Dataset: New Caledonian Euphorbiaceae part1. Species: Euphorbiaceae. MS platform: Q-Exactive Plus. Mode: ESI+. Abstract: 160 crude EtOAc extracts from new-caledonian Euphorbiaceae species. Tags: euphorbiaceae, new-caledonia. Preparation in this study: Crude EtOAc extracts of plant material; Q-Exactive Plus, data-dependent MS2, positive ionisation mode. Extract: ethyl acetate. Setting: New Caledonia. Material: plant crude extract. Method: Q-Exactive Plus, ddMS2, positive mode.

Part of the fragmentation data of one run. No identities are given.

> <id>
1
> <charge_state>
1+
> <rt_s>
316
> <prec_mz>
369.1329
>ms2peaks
107.049 ... 95
121.065 ... 6
123.044 ... 14
151.039 ... 16
165.018 ... 5
177.018 ... 31
189.018 ... 5
191.034 ... 13
195.029 ... 100
207.029 ... 5
207.101 ... 10
231.065 ... 26
233.081 ... 32
249.076 ... 34
251.091 ... 8
267.062 ... 7
297.075 ... 6
313.070 ... 7

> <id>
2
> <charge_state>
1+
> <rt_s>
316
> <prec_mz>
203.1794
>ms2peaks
69.070 ... 11
81.070 ... 27
83.086 ... 6
91.055 ... 7
93.070 ... 11
95.086 ... 55
105.070 ... 57
107.086 ... 22
109.101 ... 36
119.086 ... 50
121.101 ... 21
123.117 ... 8
133.101 ... 51
147.117 ... 83
148.120 ... 5
161.132 ... 35
175.148 ... 15
203.179 ... 100

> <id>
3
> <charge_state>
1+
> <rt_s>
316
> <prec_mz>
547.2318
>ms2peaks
69.071 ... 6
81.070 ... 5
93.070 ... 4
107.086 ... 5
109.101 ... 12
269.080 ... 4
271.058 ... 5
286.142 ... 4
295.094 ... 21
309.112 ... 4
335.052 ... 15
391.114 ... 53
413.136 ... 6
427.265 ... 6
431.146 ... 4
515.203 ... 100
516.204 ... 20
547.229 ... 37

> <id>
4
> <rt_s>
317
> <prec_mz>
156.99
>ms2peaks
74.938 ... 30
78.998 ... 2
92.948 ... 11
97.008 ... 6
106.992 ... 14
110.071 ... 2
115.964 ... 100
125.003 ... 19
133.975 ... 20

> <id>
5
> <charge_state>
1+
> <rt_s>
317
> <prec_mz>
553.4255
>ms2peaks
67.055 ... 58
81.070 ... 79
93.070 ... 48
95.086 ... 100
105.070 ... 44
107.086 ... 45
109.101 ... 52
119.086 ... 54
121.101 ... 43
131.085 ... 41
133.101 ... 43
145.101 ... 60
157.101 ... 59
159.117 ... 48
171.117 ... 47
173.132 ... 44
185.132 ... 48
199.148 ... 41

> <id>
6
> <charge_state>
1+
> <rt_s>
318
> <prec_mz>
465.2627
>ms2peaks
69.071 ... 22
109.102 ... 12
121.101 ... 11
137.060 ... 12
187.075 ... 16
213.091 ... 10
223.075 ... 16
241.086 ... 12
251.070 ... 12
253.086 ... 24
257.081 ... 19
269.081 ... 100
271.096 ... 23
309.112 ... 14
323.127 ... 14
335.128 ... 12
391.191 ... 21
409.201 ... 12

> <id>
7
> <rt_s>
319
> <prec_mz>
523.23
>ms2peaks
63.888 ... 5
121.028 ... 2
299.054 ... 7
311.054 ... 17
315.049 ... 6
327.049 ... 100
328.053 ... 9
365.102 ... 4
383.111 ... 12

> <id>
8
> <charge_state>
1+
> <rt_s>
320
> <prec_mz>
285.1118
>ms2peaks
123.044 ... 8
147.044 ... 14
179.085 ... 100
181.101 ... 8
183.080 ... 7
197.095 ... 6
207.080 ... 31
209.096 ... 20
210.068 ... 22
211.074 ... 6
212.083 ... 18
216.088 ... 6
224.083 ... 8
225.092 ... 34
237.090 ... 10
240.078 ... 39
243.101 ... 14
285.112 ... 100

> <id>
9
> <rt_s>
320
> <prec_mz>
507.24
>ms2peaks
69.070 ... 3
93.070 ... 3
109.101 ... 4
121.028 ... 3
147.044 ... 3
165.018 ... 3
195.030 ... 5
231.065 ... 8
249.076 ... 9
297.075 ... 4
299.055 ... 15
300.058 ... 3
311.055 ... 100
312.058 ... 12
313.070 ... 5
327.051 ... 5
328.053 ... 4
367.118 ... 4

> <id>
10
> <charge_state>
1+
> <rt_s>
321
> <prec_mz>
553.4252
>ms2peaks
67.055 ... 52
69.071 ... 46
81.070 ... 84
93.070 ... 50
95.086 ... 100
105.070 ... 42
107.086 ... 51
109.101 ... 53
119.086 ... 55
121.101 ... 43
133.101 ... 57
145.101 ... 59
157.101 ... 49
159.117 ... 55
171.117 ... 61
185.132 ... 52
199.148 ... 39
553.426 ... 47

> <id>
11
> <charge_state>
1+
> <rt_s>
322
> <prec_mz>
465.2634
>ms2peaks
69.071 ... 24
109.101 ... 12
121.102 ... 11
137.060 ... 12
187.075 ... 15
223.075 ... 15
239.070 ... 11
241.087 ... 14
251.070 ... 15
253.086 ... 23
257.080 ... 17
269.081 ... 100
271.096 ... 26
309.112 ... 17
323.127 ... 14
335.128 ... 11
391.191 ... 18
409.200 ... 13

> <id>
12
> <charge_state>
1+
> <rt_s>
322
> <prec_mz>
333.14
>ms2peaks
131.000 ... 33
140.985 ... 24
143.000 ... 23
155.000 ... 22
157.016 ... 24
167.000 ... 22
169.016 ... 35
170.995 ... 23
174.990 ... 69
177.021 ... 29
181.015 ... 23
185.011 ... 49
189.006 ... 100
191.036 ... 21
199.027 ... 25
201.006 ... 22
203.021 ... 33
315.163 ... 71

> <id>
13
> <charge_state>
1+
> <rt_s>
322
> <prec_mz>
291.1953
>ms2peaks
55.055 ... 22
67.055 ... 23
69.070 ... 16
79.055 ... 18
81.070 ... 33
83.086 ... 15
91.055 ... 26
93.070 ... 13
97.102 ... 22
105.070 ... 13
107.086 ... 16
109.102 ... 21
119.086 ... 34
123.044 ... 21
131.086 ... 18
145.101 ... 14
147.080 ... 27
151.039 ... 100

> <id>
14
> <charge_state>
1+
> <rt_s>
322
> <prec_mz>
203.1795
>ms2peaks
69.070 ... 7
81.070 ... 21
84.960 ... 6
93.070 ... 18
95.086 ... 48
105.070 ... 27
107.086 ... 32
109.101 ... 42
119.086 ... 23
121.101 ... 21
123.117 ... 11
133.101 ... 21
143.086 ... 13
147.117 ... 43
161.132 ... 18
175.148 ... 11
185.132 ... 5
203.179 ... 100

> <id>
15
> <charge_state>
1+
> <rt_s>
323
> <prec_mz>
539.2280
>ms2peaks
64.013 ... 40
81.070 ... 5
107.086 ... 4
109.101 ... 13
121.029 ... 7
259.064 ... 3
299.055 ... 13
311.055 ... 100
312.055 ... 10
325.070 ... 5
327.050 ... 87
328.052 ... 7
365.101 ... 21
367.081 ... 5
379.119 ... 4
383.112 ... 58
384.115 ... 6
465.153 ... 3

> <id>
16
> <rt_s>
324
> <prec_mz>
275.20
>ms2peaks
63.995 ... 21
67.055 ... 28
69.070 ... 20
79.055 ... 23
81.070 ... 49
91.055 ... 51
93.070 ... 29
95.086 ... 30
105.070 ... 77
107.086 ... 28
119.086 ... 67
131.085 ... 27
133.101 ... 100
145.101 ... 30
147.117 ... 71
159.117 ... 25
161.132 ... 22
275.200 ... 97

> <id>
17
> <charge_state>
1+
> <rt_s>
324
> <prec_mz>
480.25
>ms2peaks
69.070 ... 6
109.101 ... 3
255.065 ... 12
256.067 ... 4
271.059 ... 3
283.060 ... 100
284.063 ... 38
285.070 ... 6
323.091 ... 3
337.106 ... 3
338.113 ... 3
339.121 ... 21
340.126 ... 9
349.107 ... 17
350.110 ... 7
405.168 ... 3
423.179 ... 6
424.183 ... 4

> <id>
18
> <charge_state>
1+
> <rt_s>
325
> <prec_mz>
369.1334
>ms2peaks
107.049 ... 83
123.044 ... 15
137.060 ... 8
151.039 ... 13
177.018 ... 36
191.034 ... 12
195.029 ... 100
196.032 ... 3
207.029 ... 4
207.101 ... 9
231.065 ... 10
233.081 ... 42
249.076 ... 8
251.091 ... 13
267.064 ... 9
295.061 ... 3
297.076 ... 3
313.070 ... 14

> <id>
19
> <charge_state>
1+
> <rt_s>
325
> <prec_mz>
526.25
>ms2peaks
123.044 ... 7
137.060 ... 32
138.063 ... 4
177.018 ... 31
178.022 ... 3
191.033 ... 3
195.029 ... 100
196.032 ... 15
203.034 ... 4
231.065 ... 4
233.081 ... 64
234.084 ... 13
249.076 ... 5
251.091 ... 12
295.060 ... 7
313.070 ... 67
314.074 ... 21
369.133 ... 4

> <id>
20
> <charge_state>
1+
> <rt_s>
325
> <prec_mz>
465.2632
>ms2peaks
69.070 ... 26
109.101 ... 13
121.101 ... 14
137.060 ... 14
187.075 ... 15
223.075 ... 13
241.086 ... 14
251.070 ... 13
253.086 ... 23
257.080 ... 18
269.080 ... 100
270.084 ... 11
271.096 ... 24
309.111 ... 18
325.143 ... 11
335.127 ... 13
391.189 ... 19
409.200 ... 14

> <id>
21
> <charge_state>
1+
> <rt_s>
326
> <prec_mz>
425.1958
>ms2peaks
107.049 ... 100
109.101 ... 6
123.044 ... 18
151.039 ... 10
165.018 ... 7
177.018 ... 16
191.034 ... 13
195.029 ... 37
207.101 ... 18
233.081 ... 50
251.091 ... 12
267.065 ... 10
285.076 ... 9
285.112 ... 38
286.116 ... 5
299.127 ... 4
313.070 ... 31
369.133 ... 6

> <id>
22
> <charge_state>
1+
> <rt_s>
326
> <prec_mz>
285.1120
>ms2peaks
147.044 ... 13
165.018 ... 9
179.085 ... 100
180.089 ... 6
181.101 ... 9
183.081 ... 7
194.072 ... 7
207.080 ... 26
209.096 ... 20
210.067 ... 23
212.083 ... 18
224.083 ... 7
225.091 ... 25
237.091 ... 8
239.106 ... 6
240.078 ... 40
243.101 ... 17
285.112 ... 95

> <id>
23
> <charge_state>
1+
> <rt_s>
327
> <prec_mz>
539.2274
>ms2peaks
121.029 ... 4
311.055 ... 30
325.070 ... 6
327.050 ... 100
328.053 ... 9
365.103 ... 6
367.081 ... 4
379.117 ... 4
383.113 ... 17

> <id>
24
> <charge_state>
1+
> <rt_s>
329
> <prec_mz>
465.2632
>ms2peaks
69.070 ... 35
81.070 ... 15
109.102 ... 16
121.101 ... 16
187.075 ... 16
223.075 ... 14
241.086 ... 14
251.069 ... 16
253.085 ... 21
257.080 ... 21
269.080 ... 100
271.096 ... 27
281.081 ... 15
309.112 ... 22
323.127 ... 22
335.128 ... 15
391.190 ... 27
409.202 ... 14

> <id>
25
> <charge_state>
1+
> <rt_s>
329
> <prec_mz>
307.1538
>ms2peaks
69.071 ... 22
81.070 ... 4
83.086 ... 4
87.052 ... 2
93.070 ... 3
119.086 ... 3
135.118 ... 2
137.132 ... 3
165.018 ... 80
166.021 ... 3
179.034 ... 3
183.029 ... 100
184.032 ... 3
193.049 ... 3
221.080 ... 3
233.081 ... 8
289.143 ... 21
307.155 ... 2

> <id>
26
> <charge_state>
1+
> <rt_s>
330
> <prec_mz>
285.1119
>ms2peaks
123.044 ... 7
147.044 ... 13
179.085 ... 92
180.088 ... 6
181.101 ... 8
183.080 ... 5
194.073 ... 7
197.096 ... 6
207.080 ... 24
209.096 ... 17
210.067 ... 19
212.083 ... 17
224.083 ... 6
225.091 ... 28
237.091 ... 9
240.078 ... 35
243.101 ... 12
285.112 ... 100

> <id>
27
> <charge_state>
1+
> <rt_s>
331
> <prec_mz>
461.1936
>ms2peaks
52.017 ... 3
81.070 ... 4
83.049 ... 4
95.086 ... 4
107.085 ... 4
114.092 ... 5
124.030 ... 4
278.055 ... 8
291.061 ... 8
305.080 ... 4
306.086 ... 17
307.093 ... 4
307.681 ... 3
346.153 ... 4
401.170 ... 7
429.167 ... 100
430.169 ... 13

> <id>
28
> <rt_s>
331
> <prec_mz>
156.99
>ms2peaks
74.938 ... 31
78.997 ... 2
92.948 ... 10
97.008 ... 5
106.992 ... 11
115.964 ... 100
125.002 ... 15
133.975 ... 20

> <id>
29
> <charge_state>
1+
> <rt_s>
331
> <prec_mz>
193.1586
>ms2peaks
69.070 ... 47
71.050 ... 32
81.070 ... 20
93.070 ... 30
95.049 ... 29
95.086 ... 35
107.086 ... 44
109.065 ... 81
109.101 ... 26
111.117 ... 32
119.085 ... 35
123.117 ... 36
133.101 ... 38
135.117 ... 65
137.096 ... 24
149.132 ... 17
175.148 ... 77
193.159 ... 100

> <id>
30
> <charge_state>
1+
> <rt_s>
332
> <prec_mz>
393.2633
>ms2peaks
67.055 ... 34
79.055 ... 34
81.070 ... 43
91.054 ... 32
93.070 ... 70
95.086 ... 40
105.070 ... 51
107.086 ... 38
117.055 ... 94
119.086 ... 73
121.101 ... 47
131.085 ... 32
133.101 ... 89
135.117 ... 48
145.101 ... 34
147.117 ... 73
161.132 ... 52
259.205 ... 100

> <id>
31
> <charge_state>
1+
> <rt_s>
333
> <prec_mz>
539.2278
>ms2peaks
69.070 ... 7
81.070 ... 3
109.101 ... 3
121.029 ... 10
213.055 ... 3
311.055 ... 100
312.059 ... 5
315.050 ... 3
323.055 ... 3
325.071 ... 6
327.050 ... 17
365.102 ... 39
366.106 ... 3
375.086 ... 3
383.112 ... 21
389.103 ... 11
405.133 ... 3
431.148 ... 7

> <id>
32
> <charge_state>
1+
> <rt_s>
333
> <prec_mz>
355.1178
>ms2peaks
120.057 ... 5
121.065 ... 17
139.075 ... 6
161.060 ... 5
169.013 ... 9
189.055 ... 14
193.013 ... 7
193.050 ... 6
195.029 ... 7
196.032 ... 5
197.008 ... 9
198.016 ... 7
207.065 ... 9
217.049 ... 14
231.065 ... 20
235.060 ... 100
236.064 ... 7
253.071 ... 37

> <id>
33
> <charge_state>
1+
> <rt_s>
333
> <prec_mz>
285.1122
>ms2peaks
123.044 ... 7
147.044 ... 14
179.086 ... 95
180.089 ... 7
181.101 ... 8
183.080 ... 7
207.081 ... 26
209.096 ... 20
210.068 ... 24
211.074 ... 6
212.083 ... 17
224.083 ... 7
225.091 ... 27
237.091 ... 9
240.078 ... 40
243.101 ... 15
270.089 ... 6
285.112 ... 100

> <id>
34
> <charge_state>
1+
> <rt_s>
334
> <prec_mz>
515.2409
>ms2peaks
63.897 ... 68
69.071 ... 4
76.989 ... 4
201.988 ... 8
255.063 ... 14
294.049 ... 5
319.057 ... 47
321.111 ... 4
339.120 ... 21
362.112 ... 4
375.121 ... 67
376.123 ... 8
459.173 ... 6
515.242 ... 100

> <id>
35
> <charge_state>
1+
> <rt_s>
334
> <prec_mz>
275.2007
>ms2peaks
55.055 ... 40
67.055 ... 41
69.071 ... 28
79.055 ... 45
81.070 ... 40
83.086 ... 35
91.055 ... 44
93.070 ... 36
105.070 ... 63
107.086 ... 54
109.102 ... 37
119.086 ... 65
131.086 ... 26
133.101 ... 77
145.101 ... 31
147.117 ... 56
149.096 ... 100
275.200 ... 67

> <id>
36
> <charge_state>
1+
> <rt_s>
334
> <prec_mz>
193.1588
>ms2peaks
69.071 ... 25
71.050 ... 24
81.070 ... 15
85.066 ... 17
93.070 ... 29
95.050 ... 31
95.086 ... 23
107.086 ... 37
109.065 ... 100
109.102 ... 16
119.086 ... 26
123.117 ... 26
133.102 ... 31
135.117 ... 55
137.096 ... 22
149.133 ... 13
175.148 ... 59
193.159 ... 79

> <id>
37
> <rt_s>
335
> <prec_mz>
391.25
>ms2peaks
57.071 ... 13
71.086 ... 14
149.023 ... 91
150.027 ... 4
391.246 ... 100

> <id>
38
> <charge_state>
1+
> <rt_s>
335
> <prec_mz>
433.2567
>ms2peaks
69.071 ... 5
81.071 ... 10
109.102 ... 8
121.029 ... 86
157.047 ... 9
283.060 ... 6
311.022 ... 6
311.056 ... 100
312.059 ... 8
313.070 ... 5
323.055 ... 6
325.071 ... 5
337.072 ... 5
351.087 ... 7
363.181 ... 7
373.233 ... 5
377.101 ... 14
433.255 ... 65

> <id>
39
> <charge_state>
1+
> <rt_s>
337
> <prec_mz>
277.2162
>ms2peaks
55.055 ... 19
67.055 ... 40
69.070 ... 26
79.055 ... 49
81.070 ... 56
91.055 ... 20
93.070 ... 100
95.086 ... 46
105.070 ... 28
107.086 ... 65
109.101 ... 24
119.086 ... 26
121.101 ... 77
133.101 ... 23
135.117 ... 61
137.060 ... 97
149.132 ... 33
277.216 ... 24

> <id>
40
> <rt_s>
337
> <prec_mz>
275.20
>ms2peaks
55.055 ... 30
67.055 ... 42
69.070 ... 39
79.055 ... 43
81.070 ... 54
91.054 ... 58
93.070 ... 54
95.086 ... 40
105.070 ... 88
107.086 ... 48
119.086 ... 75
121.101 ... 34
131.085 ... 32
133.101 ... 100
145.101 ... 38
147.117 ... 68
149.096 ... 40
275.200 ... 93

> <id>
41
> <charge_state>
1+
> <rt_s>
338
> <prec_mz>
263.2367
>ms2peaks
57.071 ... 18
67.055 ... 62
69.070 ... 19
79.055 ... 15
81.070 ... 100
83.086 ... 17
93.070 ... 21
95.086 ... 97
107.086 ... 18
109.101 ... 59
119.086 ... 16
121.101 ... 22
123.117 ... 28
133.101 ... 22
135.117 ... 16
161.132 ... 17
245.226 ... 24
263.236 ... 21

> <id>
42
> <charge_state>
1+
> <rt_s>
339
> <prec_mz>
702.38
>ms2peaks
347.096 ... 6
539.319 ... 100
540.323 ... 44
541.326 ... 3
702.375 ... 55

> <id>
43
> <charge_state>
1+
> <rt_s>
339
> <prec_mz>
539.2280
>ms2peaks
63.997 ... 4
121.028 ... 3
311.056 ... 4
315.050 ... 100
316.054 ... 12
325.071 ... 19
326.077 ... 3
327.050 ... 2
331.045 ... 2
365.102 ... 3
507.201 ... 7

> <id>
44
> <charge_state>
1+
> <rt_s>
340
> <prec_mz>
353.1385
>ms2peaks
107.049 ... 7
121.065 ... 19
177.018 ... 33
195.029 ... 100
196.032 ... 5
203.034 ... 3
233.081 ... 45
234.084 ... 3
251.091 ... 10
297.076 ... 19

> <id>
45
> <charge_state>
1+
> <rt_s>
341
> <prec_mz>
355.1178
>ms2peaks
120.057 ... 5
121.065 ... 18
139.075 ... 5
161.060 ... 6
169.013 ... 8
189.055 ... 13
193.013 ... 7
195.029 ... 11
196.032 ... 7
197.008 ... 8
198.016 ... 7
207.065 ... 8
217.050 ... 14
233.080 ... 5
235.060 ... 100
236.064 ... 6
253.071 ... 37
271.060 ... 5

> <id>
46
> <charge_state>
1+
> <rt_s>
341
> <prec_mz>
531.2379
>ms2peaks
69.070 ... 4
81.070 ... 5
121.028 ... 5
200.979 ... 10
201.986 ... 5
255.064 ... 9
257.042 ... 16
257.079 ... 7
286.143 ... 4
294.051 ... 7
299.055 ... 10
307.097 ... 4
319.057 ... 15
335.091 ... 5
375.120 ... 15
443.143 ... 4
499.209 ... 100
500.213 ... 15

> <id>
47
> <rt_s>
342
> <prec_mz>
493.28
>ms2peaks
63.901 ... 8
107.049 ... 3
121.065 ... 13
137.059 ... 3
147.044 ... 6
177.018 ... 21
195.029 ... 28
196.032 ... 3
233.081 ... 39
234.084 ... 5
251.090 ... 4
297.075 ... 50
298.079 ... 8
317.138 ... 3
353.139 ... 4
391.209 ... 100
392.212 ... 14
409.219 ... 4

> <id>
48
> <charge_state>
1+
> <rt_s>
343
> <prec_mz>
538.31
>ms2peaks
154.159 ... 4
185.042 ... 6
259.079 ... 1
267.243 ... 5
311.056 ... 1
315.050 ... 19
327.049 ... 1
375.251 ... 3
538.307 ... 100

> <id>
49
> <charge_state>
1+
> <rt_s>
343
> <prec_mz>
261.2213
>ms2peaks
67.055 ... 55
79.055 ... 54
81.070 ... 79
93.070 ... 100
95.086 ... 68
107.086 ... 92
109.101 ... 37
119.086 ... 31
121.101 ... 98
133.101 ... 34
135.117 ... 86
147.117 ... 35
149.133 ... 69
161.133 ... 32
163.148 ... 54
173.133 ... 33
243.211 ... 68
261.221 ... 65

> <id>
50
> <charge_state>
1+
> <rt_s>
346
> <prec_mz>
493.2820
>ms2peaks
107.049 ... 4
111.044 ... 3
121.065 ... 11
123.117 ... 3
135.117 ... 3
147.044 ... 4
177.018 ... 9
181.122 ... 4
195.029 ... 20
196.032 ... 3
203.104 ... 3
233.081 ... 20
297.075 ... 29
298.079 ... 7
299.126 ... 3
313.162 ... 100
314.165 ... 8
391.209 ... 11

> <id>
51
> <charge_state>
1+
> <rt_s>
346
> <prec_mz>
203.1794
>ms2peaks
67.055 ... 7
69.071 ... 10
81.070 ... 24
91.055 ... 7
93.070 ... 12
95.086 ... 60
105.070 ... 32
107.086 ... 30
109.101 ... 33
119.086 ... 25
121.101 ... 27
123.117 ... 7
133.101 ... 30
147.117 ... 100
148.120 ... 6
161.133 ... 20
175.148 ... 9
203.179 ... 98

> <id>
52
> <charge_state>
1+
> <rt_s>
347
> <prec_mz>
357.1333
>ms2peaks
83.013 ... 3
121.065 ... 9
153.018 ... 3
181.013 ... 96
182.016 ... 3
199.024 ... 100
200.027 ... 3
207.029 ... 4
237.076 ... 3
301.070 ... 19

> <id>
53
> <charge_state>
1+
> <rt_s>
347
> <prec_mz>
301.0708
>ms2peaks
83.013 ... 15
107.049 ... 2
121.065 ... 5
153.018 ... 9
181.013 ... 98
182.016 ... 4
199.024 ... 100
200.027 ... 3

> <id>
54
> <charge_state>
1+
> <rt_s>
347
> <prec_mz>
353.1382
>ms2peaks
67.055 ... 6
81.070 ... 7
93.070 ... 4
95.086 ... 7
107.049 ... 6
107.086 ... 4
109.101 ... 4
121.065 ... 20
121.101 ... 4
177.018 ... 37
195.029 ... 100
196.032 ... 4
203.033 ... 3
233.081 ... 43
234.085 ... 3
251.091 ... 9
261.221 ... 3
297.076 ... 20

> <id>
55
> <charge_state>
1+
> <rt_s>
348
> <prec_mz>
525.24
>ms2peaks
311.055 ... 67
312.058 ... 100
313.060 ... 21
352.089 ... 3
368.121 ... 5

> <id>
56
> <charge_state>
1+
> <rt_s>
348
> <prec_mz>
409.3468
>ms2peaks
81.070 ... 25
95.086 ... 69
107.086 ... 53
109.101 ... 41
119.086 ... 20
121.101 ... 49
133.101 ... 26
135.117 ... 24
147.117 ... 28
149.133 ... 62
161.132 ... 20
163.148 ... 39
175.148 ... 38
177.164 ... 75
187.148 ... 26
189.164 ... 33
203.179 ... 100
205.159 ... 56

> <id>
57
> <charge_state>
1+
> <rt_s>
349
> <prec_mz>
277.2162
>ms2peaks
55.055 ... 21
67.055 ... 49
69.071 ... 24
71.086 ... 25
79.055 ... 55
81.070 ... 65
83.086 ... 18
93.070 ... 100
95.086 ... 49
105.070 ... 21
107.086 ... 86
109.101 ... 26
119.086 ... 16
121.101 ... 66
133.101 ... 20
135.117 ... 88
149.132 ... 31
277.216 ... 51

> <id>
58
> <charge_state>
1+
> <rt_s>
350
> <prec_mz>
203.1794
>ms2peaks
67.055 ... 5
69.070 ... 15
81.070 ... 27
84.960 ... 4
91.055 ... 6
93.070 ... 11
95.086 ... 35
105.070 ... 100
107.086 ... 20
109.101 ... 33
119.086 ... 37
121.101 ... 17
123.117 ... 12
133.101 ... 44
147.117 ... 78
161.132 ... 22
175.148 ... 19
203.179 ... 86

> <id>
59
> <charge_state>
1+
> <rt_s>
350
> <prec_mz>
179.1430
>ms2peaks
55.055 ... 21
67.055 ... 79
69.070 ... 19
79.055 ... 58
81.070 ... 100
83.050 ... 34
83.086 ... 22
91.055 ... 44
93.070 ... 46
95.086 ... 83
97.065 ... 37
105.070 ... 26
109.101 ... 18
119.086 ... 41
133.101 ... 29
155.975 ... 23
161.132 ... 24
179.143 ... 74

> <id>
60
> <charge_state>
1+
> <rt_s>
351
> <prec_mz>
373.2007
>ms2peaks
64.022 ... 10
69.070 ... 17
81.070 ... 13
95.086 ... 10
109.101 ... 12
123.117 ... 94
135.117 ... 19
177.018 ... 41
195.029 ... 100
215.034 ... 7
231.065 ... 19
233.081 ... 43
243.065 ... 14
249.076 ... 8
299.128 ... 43
317.138 ... 19
355.191 ... 21
373.200 ... 11

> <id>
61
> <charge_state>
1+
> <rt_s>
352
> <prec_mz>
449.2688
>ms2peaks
69.070 ... 42
81.070 ... 10
123.044 ... 17
137.060 ... 12
147.044 ... 22
149.060 ... 21
163.075 ... 20
175.075 ... 13
177.091 ... 11
187.075 ... 23
189.091 ... 16
191.107 ... 100
201.091 ... 12
257.153 ... 29
269.081 ... 49
271.169 ... 14
325.143 ... 12
393.205 ... 27

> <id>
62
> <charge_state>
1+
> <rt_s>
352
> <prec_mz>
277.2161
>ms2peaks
67.055 ... 27
69.071 ... 18
71.086 ... 14
79.055 ... 43
81.070 ... 45
91.055 ... 14
93.070 ... 100
95.086 ... 33
105.070 ... 17
107.086 ... 56
119.086 ... 15
121.101 ... 41
133.101 ... 13
135.117 ... 50
147.117 ... 13
149.133 ... 22
235.169 ... 26
277.216 ... 17

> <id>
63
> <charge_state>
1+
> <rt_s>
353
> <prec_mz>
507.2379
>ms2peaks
109.100 ... 2
189.018 ... 3
299.055 ... 66
300.058 ... 10
311.055 ... 100
312.058 ... 11
327.051 ... 2
339.086 ... 3
340.090 ... 5
367.118 ... 9

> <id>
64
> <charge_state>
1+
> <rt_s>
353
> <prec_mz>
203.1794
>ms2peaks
67.055 ... 5
69.070 ... 9
81.070 ... 32
84.960 ... 5
91.055 ... 5
93.070 ... 9
95.086 ... 51
105.070 ... 29
107.086 ... 27
109.101 ... 43
119.086 ... 32
121.101 ... 22
123.117 ... 9
133.101 ... 33
147.117 ... 63
161.132 ... 25
175.148 ... 12
203.179 ... 100

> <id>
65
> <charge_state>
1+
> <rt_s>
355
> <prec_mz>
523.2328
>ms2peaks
69.070 ... 5
109.101 ... 6
121.028 ... 7
147.044 ... 4
205.086 ... 9
213.055 ... 5
231.065 ... 21
249.076 ... 6
299.055 ... 20
311.054 ... 100
312.059 ... 12
315.048 ... 8
327.049 ... 4
351.087 ... 4
365.101 ... 18
367.117 ... 6
381.095 ... 8
449.159 ... 16

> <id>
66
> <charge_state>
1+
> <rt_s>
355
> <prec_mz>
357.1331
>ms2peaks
69.070 ... 2
83.013 ... 4
121.065 ... 8
153.019 ... 2
177.018 ... 4
181.013 ... 96
182.016 ... 3
195.029 ... 11
199.023 ... 100
200.027 ... 4
207.029 ... 4
233.080 ... 30
237.075 ... 4
251.091 ... 3
301.070 ... 20
301.143 ... 8

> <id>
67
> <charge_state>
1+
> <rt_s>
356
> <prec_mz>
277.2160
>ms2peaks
67.055 ... 67
69.070 ... 54
79.055 ... 61
81.034 ... 49
81.070 ... 76
91.055 ... 26
93.070 ... 100
95.049 ... 50
95.086 ... 43
105.070 ... 31
107.086 ... 62
109.101 ... 30
119.086 ... 29
121.101 ... 35
133.101 ... 33
135.117 ... 33
151.112 ... 30
277.216 ... 41

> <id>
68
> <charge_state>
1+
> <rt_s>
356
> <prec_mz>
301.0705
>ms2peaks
68.998 ... 2
83.013 ... 15
107.049 ... 2
121.065 ... 6
153.018 ... 7
165.018 ... 3
181.013 ... 100
182.016 ... 3
195.029 ... 2
199.023 ... 96
200.027 ... 4

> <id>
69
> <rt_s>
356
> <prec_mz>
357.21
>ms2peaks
69.070 ... 4
83.013 ... 3
121.065 ... 7
153.018 ... 3
177.018 ... 9
181.013 ... 94
182.016 ... 4
195.029 ... 18
199.023 ... 100
200.027 ... 4
207.028 ... 4
233.080 ... 54
234.084 ... 2
237.076 ... 3
251.091 ... 7
301.070 ... 19
301.143 ... 15
357.205 ... 11

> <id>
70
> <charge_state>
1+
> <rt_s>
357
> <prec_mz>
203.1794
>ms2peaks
67.055 ... 7
69.071 ... 17
81.070 ... 47
84.960 ... 10
91.055 ... 10
93.070 ... 12
95.086 ... 40
105.070 ... 51
107.086 ... 24
109.101 ... 37
119.086 ... 42
121.101 ... 26
123.117 ... 9
133.101 ... 39
147.117 ... 89
161.132 ... 29
175.148 ... 8
203.179 ... 100

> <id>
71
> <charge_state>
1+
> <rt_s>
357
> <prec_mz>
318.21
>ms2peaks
57.071 ... 10
97.095 ... 10
123.116 ... 12
177.018 ... 16
195.029 ... 61
195.828 ... 11
272.709 ... 11
301.143 ... 91
318.211 ... 100

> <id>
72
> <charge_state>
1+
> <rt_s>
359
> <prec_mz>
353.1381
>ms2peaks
107.049 ... 6
121.065 ... 22
177.018 ... 43
195.029 ... 100
196.032 ... 5
203.034 ... 4
233.080 ... 48
234.084 ... 3
251.091 ... 9
297.075 ... 20

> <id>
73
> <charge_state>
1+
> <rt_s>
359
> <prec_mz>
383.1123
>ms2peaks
121.028 ... 100
122.032 ... 3
151.039 ... 2
195.029 ... 4
207.029 ... 42
207.101 ... 4
225.039 ... 3
263.091 ... 11

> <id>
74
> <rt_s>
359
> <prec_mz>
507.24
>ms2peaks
69.070 ... 3
121.029 ... 100
122.032 ... 4
177.018 ... 7
195.029 ... 8
207.029 ... 17
207.102 ... 7
233.082 ... 3
245.082 ... 5
263.091 ... 23
281.044 ... 13
283.060 ... 3
299.055 ... 20
311.055 ... 16
312.059 ... 4
337.107 ... 4
355.118 ... 3
365.103 ... 3
